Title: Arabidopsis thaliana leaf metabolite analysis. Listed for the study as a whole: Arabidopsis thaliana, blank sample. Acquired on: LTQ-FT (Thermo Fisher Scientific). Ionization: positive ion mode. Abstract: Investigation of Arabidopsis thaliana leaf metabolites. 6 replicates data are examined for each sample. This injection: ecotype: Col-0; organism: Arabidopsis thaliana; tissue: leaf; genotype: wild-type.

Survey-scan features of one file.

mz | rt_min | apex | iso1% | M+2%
714.188 | 32.32 | 1.9e4 | - | -
309.993 | 32.34 | 6.5e3 | - | -
376.031 | 32.35 | 1.1e4 | - | -
378.027 | 32.38 | 6.4e3 | - | -
236.184 | 32.40 | 3.0e4 | - | -
540.612 | 32.41 | 2.0e4 | - | -
811.919 | 32.44 | 1.8e4 | - | -
409.207 | 32.46 | 2.6e4 | - | -
310.000 | 32.47 | 1.6e4 | - | -
380.032 | 32.49 | 3.7e4 | - | -
308.004 | 32.52 | 1.2e4 | - | -
391.196 | 32.55 | 1.7e4 | - | -
477.059 | 32.56 | 2.1e4 | - | -
236.184 | 32.58 | 3.1e4 | - | -
207.065 | 32.58 | 2.3e4 | - | -
431.189 | 32.58 | 2.3e4 | - | -
530.602 | 32.58 | 2.1e4 | - | -
810.441 | 32.59 | 1.8e4 | - | -
225.074 | 32.61 | 2.5e4 | - | -
379.038 | 32.62 | 1.5e4 | - | -
1043.213 | 32.64 | 2.8e4 | - | -
377.041 | 32.64 | 2.3e4 | - | -
981.456 | 32.64 | 2.1e4 | - | -
378.039 | 32.64 | 1.5e4 | - | -
1063.215 | 32.65 | 3.9e4 | - | -
681.166 | 32.65 | 3.8e4 | - | -
1038.272 | 32.65 | 3.5e4 | - | -
404.095 | 32.67 | 2.6e4 | - | -
249.206 | 32.68 | 2.6e4 | - | -
376.042 | 32.68 | 2.2e4 | - | -
1074.155 | 32.70 | 2.5e4 | - | -
236.184 | 32.74 | 2.8e4 | - | -
311.995 | 32.76 | 2.5e4 | - | -
698.170 | 32.76 | 1.4e4 | - | -
530.601 | 32.77 | 1.9e4 | - | -
371.206 | 32.82 | 2.5e4 | - | -
207.065 | 32.85 | 2.4e4 | - | -
980.455 | 32.85 | 1.7e4 | 151 | -
376.032 | 32.85 | 9.1e3 | - | -
949.360 | 32.88 | 3.5e4 | - | -
700.139 | 32.91 | 1.7e4 | - | -
310.000 | 32.91 | 9.5e3 | - | -
524.176 | 32.94 | 2.2e4 | - | -
720.116 | 32.95 | 2.7e4 | - | -
714.187 | 32.95 | 2.3e4 | - | -
377.041 | 32.97 | 2.9e4 | - | -
950.363 | 32.97 | 2.3e4 | - | -
810.386 | 32.97 | 1.0e4 | - | -
271.188 | 33.03 | 1.2e4 | - | -
376.031 | 33.06 | 8.2e3 | - | -
249.206 | 33.12 | 1.9e4 | - | -
426.233 | 33.12 | 1.6e4 | - | -
409.207 | 33.15 | 1.5e4 | - | -
378.029 | 33.15 | 8.0e3 | - | -
1102.642 | 33.15 | 7.4e3 | - | -
609.264 | 33.17 | 1.1e4 | - | -
1146.752 | 33.18 | 1.5e4 | - | -
540.947 | 33.21 | 1.8e4 | - | -
376.031 | 33.24 | 1.2e4 | - | -
611.287 | 33.26 | 1.2e4 | - | -
633.255 | 33.27 | 1.8e4 | - | -
953.422 | 33.34 | 1.8e4 | - | -
409.207 | 33.34 | 1.5e4 | - | -
913.239 | 33.34 | 1.5e4 | - | -
309.004 | 33.34 | 1.0e4 | - | -
426.233 | 33.35 | 2.3e4 | - | -
236.184 | 33.37 | 3.3e4 | - | -
868.374 | 33.38 | 3.5e4 | - | -
540.612 | 33.43 | 2.7e4 | - | -
311.001 | 33.44 | 1.4e4 | - | -
249.206 | 33.46 | 2.2e4 | - | -
811.918 | 33.50 | 2.2e4 | - | -
609.264 | 33.55 | 9.6e3 | - | -
662.281 | 33.59 | 2.3e4 | - | -
465.096 | 33.64 | 2.6e4 | - | -
1120.732 | 33.64 | 1.8e4 | - | -
913.239 | 33.65 | 1.3e4 | - | -
376.032 | 33.65 | 7.9e3 | - | -
481.191 | 33.67 | 3.9e4 | - | -
498.218 | 33.67 | 1.2e4 | - | -
1140.659 | 33.70 | 9.8e3 | - | -
376.031 | 33.82 | 9.8e3 | - | -
249.206 | 33.85 | 2.2e4 | - | -
308.003 | 33.85 | 1.3e4 | - | -
307.996 | 33.91 | 7.7e3 | - | -
821.323 | 33.94 | 1.9e4 | - | -
310.000 | 33.96 | 1.3e4 | - | -
1120.730 | 33.96 | 1.3e4 | - | -
376.032 | 34.03 | 7.2e3 | - | -
236.184 | 34.05 | 2.7e4 | - | -
742.219 | 34.08 | 2.8e4 | - | -
311.995 | 34.08 | 2.7e4 | - | -
378.039 | 34.15 | 1.5e4 | - | -
980.305 | 34.18 | 1.9e4 | - | -
913.240 | 34.20 | 2.6e4 | - | -
811.920 | 34.23 | 2.0e4 | - | -
1125.633 | 34.23 | 7.4e3 | - | -
589.266 | 34.24 | 2.3e4 | - | -
1120.732 | 34.24 | 1.1e4 | - | -
249.206 | 34.26 | 2.1e4 | - | -
1372.474 | 34.31 | 2.7e4 | - | -
376.031 | 34.31 | 1.0e4 | - | -
633.256 | 34.34 | 2.7e4 | - | -
307.997 | 34.34 | 9.4e3 | - | -
236.184 | 34.41 | 3.2e4 | - | -
609.292 | 34.41 | 1.5e4 | - | -
693.166 | 34.44 | 2.4e4 | - | -
747.174 | 34.46 | 1.9e4 | - | -
540.612 | 34.50 | 1.3e4 | - | -
309.004 | 34.55 | 1.1e4 | - | -
271.188 | 34.56 | 2.1e4 | - | -
540.947 | 34.59 | 1.8e4 | - | -
1140.655 | 34.61 | 1.3e4 | - | -
1036.453 | 34.64 | 3.2e4 | - | -
1125.632 | 34.67 | 1.6e4 | - | -
693.166 | 34.68 | 3.5e4 | - | -
747.174 | 34.70 | 2.8e4 | - | -
249.206 | 34.71 | 2.4e4 | - | -
377.041 | 34.73 | 2.4e4 | - | -
577.155 | 34.73 | 2.4e4 | - | -
308.004 | 34.74 | 1.4e4 | - | -
236.184 | 34.77 | 2.8e4 | - | -
810.888 | 34.77 | 1.4e4 | - | -
311.995 | 34.82 | 3.2e4 | - | -
474.233 | 34.83 | 2.5e4 | - | -
378.039 | 34.85 | 1.8e4 | - | -
563.139 | 34.85 | 1.6e4 | - | -
612.192 | 34.88 | 3.2e4 | - | -
457.198 | 34.89 | 1.1e4 | - | -
271.188 | 34.95 | 1.8e4 | - | -
632.284 | 34.98 | 1.8e4 | - | -
540.612 | 35.00 | 2.2e4 | - | -
1120.730 | 35.03 | 2.0e4 | - | -
612.192 | 35.11 | 3.7e4 | - | -
457.207 | 35.12 | 3.9e4 | - | -
734.316 | 35.12 | 3.3e4 | - | -
271.188 | 35.14 | 1.9e4 | - | -
563.140 | 35.15 | 1.1e4 | - | -
378.029 | 35.20 | 1.4e4 | - | -
495.207 | 35.26 | 3.2e4 | - | -
647.271 | 35.26 | 1.7e4 | - | -
309.993 | 35.27 | 9.4e3 | - | -
1064.486 | 35.29 | 2.3e4 | - | -
1051.473 | 35.29 | 1.9e4 | - | -
1087.429 | 35.30 | 2.5e4 | - | -
236.184 | 35.33 | 3.4e4 | - | -
1140.657 | 35.33 | 2.4e4 | - | -
271.188 | 35.33 | 2.1e4 | - | -
1150.558 | 35.39 | 2.3e4 | - | -
311.001 | 35.41 | 1.1e4 | - | -
810.887 | 35.42 | 1.0e4 | - | -
1120.726 | 35.45 | 1.5e4 | - | -
540.946 | 35.47 | 1.7e4 | - | -
1078.464 | 35.50 | 2.4e4 | - | -
611.287 | 35.56 | 1.3e4 | - | -
698.194 | 35.59 | 1.8e4 | - | -
207.159 | 35.59 | 1.7e4 | - | -
609.290 | 35.60 | 2.0e4 | - | -
377.041 | 35.62 | 2.3e4 | - | -
580.333 | 35.62 | 2.0e4 | - | -
236.184 | 35.63 | 3.3e4 | - | -
609.263 | 35.68 | 6.9e3 | - | -
609.291 | 35.77 | 1.5e4 | - | -
271.188 | 35.79 | 1.9e4 | - | -
1125.631 | 35.79 | 1.3e4 | - | -
376.041 | 35.80 | 2.2e4 | - | -
1140.657 | 35.82 | 2.1e4 | - | -
810.940 | 35.83 | 1.5e4 | - | -
249.206 | 35.85 | 1.7e4 | - | -
1078.500 | 35.88 | 2.0e4 | - | -
543.207 | 35.89 | 3.5e4 | - | -
540.612 | 35.89 | 2.0e4 | - | -
540.947 | 35.94 | 1.9e4 | - | -
1125.631 | 35.94 | 1.6e4 | - | -
333.144 | 35.97 | 2.3e4 | - | -
1164.572 | 36.01 | 2.1e4 | - | -
1120.728 | 36.01 | 1.7e4 | - | -
459.128 | 36.03 | 2.8e4 | - | -
506.166 | 36.03 | 2.1e4 | - | -
1032.462 | 36.06 | 2.7e4 | - | -
1148.540 | 36.07 | 2.3e4 | - | -
540.947 | 36.12 | 1.6e4 | - | -
249.206 | 36.20 | 2.1e4 | - | -
609.264 | 36.20 | 9.2e3 | - | -
271.188 | 36.24 | 1.9e4 | - | -
1125.630 | 36.26 | 1.5e4 | - | -
953.431 | 36.27 | 2.1e4 | - | -
378.039 | 36.27 | 1.9e4 | - | -
540.612 | 36.30 | 2.8e4 | - | -
271.188 | 36.35 | 2.0e4 | - | -
236.184 | 36.36 | 3.2e4 | - | -
311.001 | 36.36 | 1.4e4 | - | -
1046.474 | 36.39 | 1.8e4 | - | -
810.889 | 36.39 | 9.1e3 | - | -
607.264 | 36.45 | 1.4e4 | - | -
1163.562 | 36.47 | 1.9e4 | - | -
536.307 | 36.51 | 2.2e4 | - | -
1192.604 | 36.53 | 2.2e4 | - | -
311.995 | 36.54 | 3.3e4 | - | -
378.028 | 36.54 | 7.7e3 | - | -
